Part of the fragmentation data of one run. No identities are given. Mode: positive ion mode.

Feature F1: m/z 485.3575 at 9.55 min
172.096 <999>
254.097 <815>
485.355 <559>
483.380 <425>
194.078 <258>
401.231 <207>
186.113 <188>
483.289 <180>
158.088 <178>
360.101 <171>
272.159 <167>
308.292 <155>
268.129 <152>
402.239 <152>
255.101 <148>
446.258 <148>
99.047 <146>
189.008 <146>
346.785 <144>
173.097 <142>
238.120 <140>
316.974 <140>
248.072 <133>
359.174 <133>
186.983 <129>
199.065 <129>
203.100 <129>
297.172 <125>
359.128 <125>
420.217 <125>
212.091 <123>
403.219 <121>
344.099 <119>
345.195 <119>
343.181 <116>
207.928 <114>

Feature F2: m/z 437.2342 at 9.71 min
437.233 <999>
172.100 <219>
186.114 <215>
83.022 <129>
87.044 <105>
268.113 <102>
159.080 <101>
162.992 <101>
376.311 <101>
133.089 <99>
353.148 <97>
123.118 <92>
177.110 <92>
185.895 <92>
314.921 <91>
379.141 <89>
221.105 <88>
269.126 <88>
302.815 <88>
379.269 <88>
267.046 <86>
415.899 <86>
189.003 <85>
257.957 <85>
118.965 <83>
154.136 <83>
184.890 <83>
227.204 <83>
256.105 <83>
361.324 <83>
144.075 <82>
171.114 <82>
199.144 <82>
173.015 <80>
211.027 <80>
230.132 <80>

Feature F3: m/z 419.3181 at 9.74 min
149.023 <999>
172.100 <160>
277.004 <107>
96.920 <104>
231.092 <99>
107.967 <98>
336.114 <98>
135.002 <97>
150.026 <97>
285.190 <92>
241.139 <91>
254.097 <91>
261.221 <91>
280.133 <91>
361.166 <91>
265.162 <89>
337.109 <89>
153.000 <88>
263.098 <88>
417.240 <88>
272.152 <85>
291.232 <85>
177.974 <84>
181.058 <84>
207.112 <84>
296.182 <82>
337.171 <82>
175.108 <81>
359.193 <81>
90.977 <79>
196.862 <79>
295.152 <79>
371.336 <79>
239.921 <78>
279.106 <78>
417.349 <78>

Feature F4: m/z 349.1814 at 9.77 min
349.180 <999>
230.139 <169>
206.141 <146>
304.315 <119>
155.162 <117>
125.094 <112>
332.156 <111>
321.211 <109>
134.999 <108>
187.065 <108>
242.144 <108>
159.087 <106>
210.219 <104>
273.120 <104>
287.165 <104>
306.320 <103>
278.147 <101>
205.134 <100>
211.093 <100>
264.175 <98>
231.143 <96>
266.137 <96>
249.116 <95>
279.126 <95>
252.150 <93>
184.072 <92>
266.109 <92>
211.119 <90>
246.875 <90>
147.114 <88>
347.166 <88>
165.111 <82>
289.135 <82>
292.108 <82>
137.128 <80>
187.117 <80>

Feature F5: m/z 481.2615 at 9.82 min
481.262 <999>
441.296 <464>
172.097 <233>
442.303 <197>
401.230 <108>
478.238 <82>
479.201 <72>
141.041 <69>
264.278 <63>
112.079 <61>
254.101 <61>
286.165 <61>
149.025 <60>
210.124 <56>
234.121 <56>
478.477 <56>
379.141 <55>
365.125 <55>
154.057 <54>
236.243 <52>
316.180 <52>
135.002 <51>
205.011 <51>
236.105 <51>
301.278 <51>
337.120 <51>
216.927 <50>
230.056 <50>
272.142 <50>
337.076 <50>
191.025 <50>
315.208 <49>
334.141 <49>
350.348 <49>
132.988 <48>
188.121 <48>

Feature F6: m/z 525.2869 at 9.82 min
525.287 <999>
144.079 <94>
184.884 <94>
337.106 <89>
162.999 <88>
190.114 <86>
172.096 <84>
342.779 <83>
482.347 <77>
522.587 <69>
208.091 <68>
241.139 <68>
161.026 <67>
169.189 <66>
336.153 <64>
393.820 <64>
242.855 <63>
523.575 <62>
483.233 <57>
295.173 <56>
219.173 <55>
282.123 <55>
423.229 <55>
294.085 <54>
136.050 <53>
185.886 <52>
284.814 <52>
391.189 <52>
417.267 <52>
441.805 <52>
178.898 <51>
325.028 <51>

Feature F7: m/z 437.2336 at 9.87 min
437.236 <999>
184.891 <153>
435.330 <123>
268.118 <121>
80.948 <84>
172.094 <81>
305.156 <79>
435.372 <78>
188.920 <76>
127.150 <74>
283.066 <74>
158.080 <73>
185.886 <73>
98.920 <70>
214.067 <68>
271.120 <67>
315.211 <67>
382.190 <67>
221.111 <66>
296.028 <64>
226.114 <63>
145.045 <62>
206.097 <62>
238.117 <60>
352.218 <60>
186.117 <58>
193.095 <58>
202.118 <58>
212.088 <58>
263.127 <57>
272.152 <57>
358.202 <57>
361.351 <57>
392.071 <57>
170.096 <56>
359.192 <56>

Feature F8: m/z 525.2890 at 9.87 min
525.285 <999>
158.961 <98>
138.105 <92>
343.240 <82>
144.077 <75>
232.133 <72>
310.197 <70>
177.116 <70>
235.156 <69>
277.140 <69>
463.257 <69>
284.820 <68>
522.584 <67>
523.276 <67>
167.119 <66>
182.893 <65>
190.904 <65>
138.028 <64>
148.933 <64>
129.058 <62>
87.041 <61>
218.053 <60>
268.849 <60>
281.229 <59>
310.061 <59>
510.490 <59>
340.674 <58>
357.093 <58>
221.081 <57>
107.964 <56>
416.098 <56>
80.947 <55>
483.251 <55>
522.269 <55>
179.191 <54>
257.156 <54>

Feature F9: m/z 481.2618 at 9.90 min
481.260 <999>
441.295 <281>
254.098 <185>
272.144 <145>
172.098 <125>
442.296 <117>
343.196 <107>
333.167 <98>
253.136 <87>
144.082 <85>
337.098 <83>
432.387 <80>
255.109 <79>
145.047 <76>
182.103 <76>
184.892 <75>
393.170 <75>
188.088 <70>
269.169 <70>
390.297 <70>
277.107 <69>
326.118 <69>
478.738 <68>
212.128 <67>
227.198 <67>
340.857 <66>
350.210 <66>
201.020 <64>
333.313 <62>
378.186 <62>
226.213 <61>
244.842 <60>
247.938 <60>
269.120 <60>
423.274 <60>
479.277 <60>

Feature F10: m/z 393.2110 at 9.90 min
393.210 <999>
172.096 <311>
281.147 <117>
269.162 <111>
149.025 <103>
86.062 <101>
308.156 <101>
209.159 <100>
184.889 <95>
160.013 <90>
349.353 <86>
105.049 <85>
375.338 <84>
383.194 <84>
391.189 <84>
134.095 <83>
265.098 <80>
276.032 <79>
87.042 <77>
207.106 <77>
194.079 <75>
306.142 <75>
307.159 <75>
333.120 <75>
188.850 <74>
257.163 <74>
186.112 <73>
209.111 <73>
175.112 <72>
263.140 <72>
136.071 <70>
188.099 <70>
350.128 <70>
391.300 <70>
173.091 <69>
177.057 <69>

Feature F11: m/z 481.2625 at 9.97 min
481.261 <999>
172.096 <273>
254.098 <141>
441.293 <133>
279.159 <92>
184.891 <90>
272.146 <81>
442.297 <77>
87.048 <73>
145.046 <68>
284.813 <66>
175.095 <63>
219.182 <61>
270.119 <61>
341.272 <59>
375.203 <59>
133.089 <58>
401.230 <57>
140.044 <57>
181.058 <57>
242.846 <56>
273.153 <56>
146.048 <55>
252.135 <55>
386.181 <55>
195.086 <54>
261.118 <54>
418.177 <54>
455.317 <54>
162.974 <53>
183.148 <53>
462.262 <53>
479.335 <53>
220.113 <52>
312.028 <51>
315.191 <51>

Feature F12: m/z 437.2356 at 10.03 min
437.235 <999>
172.095 <97>
435.206 <88>
184.886 <82>
163.000 <76>
86.061 <75>
169.102 <73>
100.959 <69>
247.143 <69>
347.100 <67>
175.034 <66>
143.117 <65>
270.309 <65>
269.036 <63>
199.030 <61>
284.821 <61>
129.002 <60>
352.219 <59>
315.162 <58>
136.047 <57>
394.347 <56>
87.043 <55>
171.114 <55>
174.940 <55>
175.084 <54>
191.001 <54>
202.118 <54>
209.082 <54>
191.105 <53>
284.855 <53>
435.313 <51>
206.072 <51>
248.107 <51>
254.105 <50>
408.337 <50>
191.075 <49>

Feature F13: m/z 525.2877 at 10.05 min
525.287 <999>
162.999 <90>
190.902 <89>
184.889 <80>
200.863 <73>
204.920 <70>
89.057 <69>
120.056 <61>
177.113 <59>
357.139 <59>
90.979 <58>
138.906 <57>
523.597 <57>
113.070 <56>
172.097 <56>
250.801 <56>
400.732 <51>
429.239 <51>
332.203 <50>
137.056 <50>
255.912 <50>
301.182 <50>
522.296 <50>
133.083 <48>
210.101 <48>
225.081 <48>
192.074 <47>
309.194 <47>
240.087 <46>
523.261 <46>
136.071 <45>
221.064 <45>
248.160 <45>
367.343 <45>
481.296 <45>

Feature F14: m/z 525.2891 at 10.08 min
525.288 <999>
190.901 <93>
133.086 <88>
455.168 <87>
184.887 <87>
172.092 <85>
522.597 <80>
89.063 <78>
144.077 <74>
308.163 <69>
166.088 <66>
523.368 <60>
403.846 <60>
523.594 <60>
450.245 <57>
177.115 <56>
378.219 <56>
385.173 <56>
160.070 <53>
190.065 <53>
256.930 <53>
315.221 <53>
342.761 <53>
254.102 <52>
283.177 <52>
183.065 <51>
193.142 <51>
255.057 <51>
296.128 <51>
522.146 <51>
315.186 <50>
523.256 <50>
192.948 <49>
282.825 <49>
237.239 <48>
272.260 <48>

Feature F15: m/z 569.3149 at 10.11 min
569.315 <999>
184.889 <132>
567.283 <113>
162.993 <99>
566.807 <99>
177.105 <98>
144.079 <95>
232.127 <89>
329.044 <89>
543.968 <87>
188.113 <86>
167.158 <82>
216.928 <82>
268.118 <81>
219.073 <80>
566.298 <80>
111.056 <75>
133.096 <75>
269.946 <75>
189.071 <73>
227.087 <72>
307.166 <71>
219.171 <69>
331.169 <69>
341.963 <69>
241.071 <68>
278.058 <67>
285.829 <67>
162.054 <66>
256.917 <66>
300.788 <66>
311.312 <66>
346.877 <66>
457.376 <66>
394.215 <65>
436.834 <65>

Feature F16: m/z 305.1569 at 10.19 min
305.156 <999>
303.132 <129>
94.073 <128>
214.157 <123>
185.897 <114>
141.043 <106>
230.083 <106>
260.152 <106>
117.077 <104>
157.097 <104>
202.095 <104>
116.963 <101>
146.088 <101>
245.894 <100>
234.895 <98>
291.104 <98>
216.889 <97>
208.886 <95>
228.897 <95>
259.117 <95>
146.067 <92>
179.031 <92>
180.150 <92>
194.894 <92>
226.129 <92>
203.097 <90>
235.895 <90>
169.047 <89>
189.107 <89>
190.095 <89>
259.147 <89>
107.962 <87>
113.057 <87>
218.179 <87>
260.118 <87>
276.108 <86>

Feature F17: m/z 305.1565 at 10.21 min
305.157 <999>
253.149 <140>
149.047 <122>
216.889 <121>
121.058 <114>
209.116 <114>
109.074 <112>
303.141 <108>
87.044 <103>
188.118 <103>
131.085 <100>
247.184 <100>
219.079 <97>
286.205 <97>
217.100 <96>
267.131 <96>
154.106 <94>
179.084 <94>
219.892 <94>
165.092 <93>
217.888 <93>
183.102 <90>
205.159 <90>
212.233 <90>
108.057 <89>
180.099 <89>
203.091 <89>
168.043 <87>
191.890 <87>
262.137 <87>
287.222 <87>
149.132 <86>
184.893 <86>
203.154 <86>
116.961 <84>
204.070 <84>

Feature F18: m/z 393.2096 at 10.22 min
393.208 <999>
184.884 <141>
134.098 <132>
149.025 <118>
172.095 <116>
90.977 <115>
349.354 <106>
322.254 <98>
104.008 <87>
158.961 <84>
324.734 <83>
391.253 <79>
373.111 <77>
218.148 <75>
161.137 <74>
248.141 <72>
250.099 <69>
138.905 <68>
240.093 <67>
336.274 <66>
170.098 <65>
237.237 <65>
270.148 <65>
288.983 <65>
184.985 <64>
260.974 <64>
305.141 <64>
107.084 <63>
141.093 <63>
188.080 <63>
271.142 <63>
294.313 <63>
225.051 <62>
268.113 <62>
376.355 <61>
139.910 <59>

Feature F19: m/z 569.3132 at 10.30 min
569.313 <999>
284.819 <133>
282.277 <111>
87.048 <108>
356.154 <108>
184.889 <100>
459.129 <99>
89.060 <96>
232.129 <96>
254.098 <94>
163.002 <92>
538.296 <90>
410.867 <89>
99.118 <86>
224.908 <86>
86.060 <85>
207.034 <83>
333.984 <83>
369.200 <81>
177.107 <79>
184.868 <79>
343.222 <79>
158.963 <78>
520.282 <78>
133.085 <77>
226.937 <77>
242.849 <77>
288.804 <77>
140.897 <75>
342.770 <73>
211.099 <71>
339.280 <71>

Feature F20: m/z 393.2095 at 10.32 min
393.207 <999>
134.093 <225>
172.096 <222>
158.964 <157>
155.010 <122>
322.251 <119>
186.111 <118>
184.888 <106>
120.084 <104>
90.981 <89>
391.178 <87>
167.037 <85>
312.171 <85>
352.233 <80>
246.159 <76>
211.101 <75>
305.161 <75>
191.113 <74>
308.190 <74>
318.129 <74>
335.213 <74>
295.276 <73>
327.160 <73>
201.048 <72>
253.142 <72>
274.228 <72>
308.166 <72>
391.319 <72>
227.034 <69>
275.121 <69>
152.145 <67>
210.092 <67>
247.099 <67>
323.261 <67>
336.188 <67>
96.923 <66>

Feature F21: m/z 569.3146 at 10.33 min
569.313 <999>
133.087 <203>
184.892 <195>
341.202 <114>
567.308 <113>
227.956 <94>
525.280 <93>
218.928 <88>
82.950 <86>
226.993 <86>
186.119 <81>
373.122 <80>
145.081 <79>
339.130 <78>
190.900 <74>
285.815 <74>
209.090 <73>
104.990 <71>
129.986 <71>
242.845 <71>
205.054 <70>
337.112 <70>
158.966 <68>
179.028 <68>
313.216 <68>
525.173 <68>
154.093 <67>
302.827 <67>
181.087 <66>
216.918 <66>
254.101 <66>
331.040 <66>
445.170 <66>
162.016 <65>
194.143 <65>
240.127 <65>

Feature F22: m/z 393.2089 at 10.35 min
393.208 <999>
172.094 <112>
174.992 <66>
107.964 <63>
108.076 <62>
160.968 <62>
217.106 <58>
134.100 <57>
226.102 <57>
350.377 <54>
233.081 <54>
351.152 <52>
270.168 <51>
335.151 <51>
132.986 <50>
361.150 <49>
299.118 <48>
322.084 <48>
349.354 <48>
191.176 <47>
223.220 <47>
376.336 <47>
322.240 <46>
199.026 <45>
273.869 <45>
197.018 <45>
391.289 <44>
276.167 <43>
298.121 <43>
324.257 <43>
366.177 <43>
239.157 <42>
135.099 <41>
263.162 <41>
312.182 <41>
334.144 <41>

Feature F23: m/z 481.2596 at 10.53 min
481.260 <999>
172.093 <128>
392.003 <112>
221.016 <84>
102.063 <75>
163.000 <73>
275.137 <73>
372.220 <72>
90.977 <71>
184.172 <70>
195.081 <68>
254.100 <68>
313.142 <68>
172.129 <67>
344.227 <67>
363.170 <67>
111.114 <66>
156.077 <65>
339.255 <64>
437.157 <64>
133.982 <63>
218.993 <63>
342.264 <63>
364.156 <63>
463.467 <63>
478.307 <63>
173.072 <62>
184.985 <62>
185.886 <62>
214.107 <61>
228.121 <61>
425.190 <61>
148.935 <60>
224.083 <58>
260.944 <58>
171.871 <56>

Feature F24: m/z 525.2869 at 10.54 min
525.288 <999>
264.265 <67>
282.116 <53>
141.161 <50>
89.059 <48>
228.025 <46>
377.208 <46>
224.077 <44>
344.806 <44>
378.205 <44>
193.014 <42>
109.101 <41>
190.908 <41>
274.024 <41>
507.241 <41>
523.229 <41>
133.082 <41>
185.892 <41>
219.031 <40>
215.031 <39>
324.189 <39>
471.747 <39>
506.490 <39>
146.914 <39>
184.887 <39>
226.952 <39>
252.880 <39>
330.180 <39>
219.176 <38>
256.904 <38>
419.230 <38>
147.995 <37>
223.167 <37>
255.151 <36>
299.042 <36>
272.263 <36>

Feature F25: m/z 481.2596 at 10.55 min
481.261 <999>
172.096 <139>
184.888 <138>
478.288 <73>
420.163 <71>
272.147 <63>
113.135 <59>
213.997 <53>
399.268 <52>
401.227 <52>
243.137 <50>
133.084 <49>
239.056 <49>
294.907 <48>
414.295 <48>
200.865 <47>
82.941 <47>
118.975 <47>
228.126 <47>
300.788 <47>
443.733 <47>
285.106 <46>
200.099 <45>
208.889 <45>
221.000 <45>
279.136 <44>
341.206 <44>
120.985 <44>
125.107 <44>
190.891 <44>
227.180 <44>
251.043 <44>
96.921 <43>
162.995 <43>
209.053 <43>
148.981 <42>

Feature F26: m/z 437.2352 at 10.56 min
437.235 <999>
184.887 <77>
172.095 <77>
111.119 <60>
95.063 <56>
287.056 <53>
135.004 <51>
214.259 <51>
270.314 <51>
295.081 <51>
301.050 <51>
294.010 <50>
243.109 <49>
350.013 <49>
262.878 <48>
269.038 <48>
143.072 <48>
125.131 <46>
377.166 <46>
435.152 <46>
169.083 <45>
212.131 <45>
226.949 <45>
296.048 <45>
301.205 <45>
318.083 <44>
435.273 <44>
152.138 <43>
200.855 <43>
325.160 <43>
357.201 <43>
144.101 <42>
179.100 <42>
185.890 <42>
227.207 <42>
233.078 <42>

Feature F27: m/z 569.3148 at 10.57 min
569.311 <999>
158.960 <114>
193.014 <96>
221.143 <88>
259.108 <71>
173.098 <70>
125.078 <63>
184.888 <63>
207.111 <62>
254.099 <61>
333.180 <61>
218.103 <60>
123.942 <59>
527.965 <59>
158.080 <58>
168.985 <58>
205.102 <58>
138.101 <57>
216.921 <57>
268.115 <57>
507.265 <57>
566.797 <57>
337.102 <56>
359.181 <55>
564.575 <55>
195.125 <54>
198.861 <54>
300.157 <54>
340.835 <54>
401.121 <53>
227.198 <52>
133.089 <51>
135.008 <51>
172.094 <51>
219.046 <50>
251.119 <50>

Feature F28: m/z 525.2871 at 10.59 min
525.288 <999>
172.094 <86>
357.158 <74>
82.947 <69>
523.266 <69>
144.080 <67>
174.021 <66>
178.107 <61>
367.805 <60>
239.112 <56>
190.894 <55>
130.969 <54>
184.887 <54>
166.065 <53>
304.965 <53>
191.182 <51>
206.900 <51>
505.539 <51>
293.037 <51>
133.987 <49>
331.168 <49>
120.988 <48>
138.901 <48>
235.245 <48>
426.246 <48>
455.197 <48>
329.232 <47>
133.103 <47>
107.971 <46>
240.985 <46>
295.021 <46>
309.184 <46>
522.426 <46>
256.084 <45>
269.261 <45>
450.211 <45>

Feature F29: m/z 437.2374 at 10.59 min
437.236 <999>
184.890 <115>
172.096 <98>
227.198 <69>
435.372 <69>
95.087 <66>
269.098 <66>
135.013 <65>
214.248 <60>
162.995 <58>
269.047 <57>
326.155 <57>
292.156 <56>
352.141 <56>
339.325 <55>
402.377 <54>
206.906 <53>
261.144 <53>
272.090 <53>
208.135 <52>
316.851 <52>
356.238 <52>
250.144 <51>
104.992 <50>
223.088 <50>
259.131 <50>
317.177 <50>
258.111 <50>
301.051 <50>
149.030 <49>
242.902 <49>
272.152 <49>
320.076 <49>
338.199 <49>
184.983 <48>
422.245 <48>

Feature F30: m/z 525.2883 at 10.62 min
525.288 <999>
184.889 <91>
216.922 <66>
255.082 <64>
155.179 <62>
174.998 <59>
220.948 <59>
346.130 <59>
226.940 <54>
265.152 <54>
425.147 <54>
443.349 <54>
281.130 <53>
284.825 <53>
359.069 <53>
191.029 <52>
295.072 <52>
523.504 <52>
120.935 <49>
282.284 <49>
289.007 <49>
315.201 <49>
508.067 <49>
254.055 <49>
496.279 <49>
391.033 <48>
523.267 <48>
268.130 <47>
279.057 <47>
194.088 <46>
257.967 <45>
200.122 <45>
285.816 <45>
401.736 <45>
418.101 <45>
522.591 <45>

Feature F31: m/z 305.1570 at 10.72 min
305.157 <999>
292.043 <209>
161.089 <165>
303.148 <151>
179.138 <130>
159.089 <128>
199.035 <128>
246.151 <124>
209.174 <111>
145.103 <109>
172.098 <109>
129.072 <108>
278.214 <108>
210.081 <105>
264.157 <105>
82.945 <101>
172.122 <101>
218.077 <100>
266.174 <98>
238.132 <97>
174.998 <95>
201.167 <95>
247.237 <94>
63.970 <92>
158.075 <92>
218.923 <92>
262.193 <90>
130.083 <89>
175.134 <89>
200.055 <89>
213.051 <89>
216.887 <87>
233.099 <87>
166.888 <86>
195.089 <82>
281.023 <82>

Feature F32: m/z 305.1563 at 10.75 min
305.158 <999>
113.059 <182>
263.123 <160>
207.116 <154>
97.078 <134>
87.043 <126>
216.895 <112>
236.114 <112>
204.184 <101>
136.086 <98>
120.080 <97>
232.151 <96>
236.888 <96>
303.147 <94>
109.077 <89>
192.060 <89>
217.035 <89>
278.173 <89>
152.067 <87>
172.098 <87>
148.087 <86>
198.074 <86>
137.095 <85>
169.078 <85>
287.144 <85>
224.899 <83>
121.031 <82>
212.238 <81>
231.161 <81>
188.143 <78>
204.113 <78>
236.075 <78>
292.138 <78>
125.034 <77>
187.081 <77>
201.991 <77>

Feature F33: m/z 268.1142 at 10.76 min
101.059 <999>
186.112 <490>
87.043 <262>
172.096 <258>
225.134 <95>
226.137 <95>
229.124 <83>
187.121 <80>
98.982 <78>
185.114 <76>
112.077 <71>
210.123 <71>
215.115 <71>
179.134 <67>
205.082 <66>
236.124 <66>
177.004 <65>
194.098 <61>
200.121 <60>
122.094 <59>
149.071 <59>
250.114 <59>
202.052 <58>
131.057 <57>
181.079 <56>
107.082 <55>
173.093 <55>
149.110 <54>
163.121 <53>
182.057 <53>
108.078 <52>
163.093 <52>
182.105 <52>
182.186 <52>
184.085 <52>
115.006 <50>

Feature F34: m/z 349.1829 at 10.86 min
349.182 <999>
321.310 <161>
95.088 <153>
115.059 <125>
109.103 <115>
123.109 <115>
149.091 <113>
191.091 <113>
234.151 <109>
280.140 <107>
174.070 <101>
306.206 <101>
144.928 <99>
147.092 <99>
87.044 <97>
214.137 <97>
241.126 <97>
279.169 <97>
290.160 <97>
122.105 <96>
273.094 <96>
130.083 <94>
221.010 <94>
226.225 <94>
267.163 <94>
270.119 <94>
128.102 <93>
148.085 <91>
283.116 <90>
169.104 <88>
249.216 <88>
307.151 <88>
162.997 <86>
273.133 <86>
293.099 <85>
252.125 <83>

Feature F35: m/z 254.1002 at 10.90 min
87.045 <999>
172.098 <732>
112.074 <189>
173.099 <152>
86.060 <139>
134.098 <113>
186.110 <96>
196.109 <95>
194.078 <85>
210.097 <79>
136.092 <71>
214.100 <71>
198.117 <70>
176.083 <69>
169.096 <65>
101.059 <64>
89.051 <61>
196.979 <60>
213.137 <60>
224.104 <60>
147.114 <56>
187.123 <56>
133.082 <55>
185.069 <55>
146.083 <55>
237.139 <55>
106.062 <54>
156.077 <54>
152.114 <53>
215.136 <53>
212.103 <52>
150.063 <51>
134.077 <50>
137.061 <50>
173.148 <50>
132.084 <49>

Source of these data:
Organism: Homo sapiens
Mass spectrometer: maXis (Bruker Daltonics maXis series)
Preparation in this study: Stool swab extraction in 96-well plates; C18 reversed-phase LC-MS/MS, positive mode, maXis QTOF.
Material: human stool
Dose: dilution factor 10
Title: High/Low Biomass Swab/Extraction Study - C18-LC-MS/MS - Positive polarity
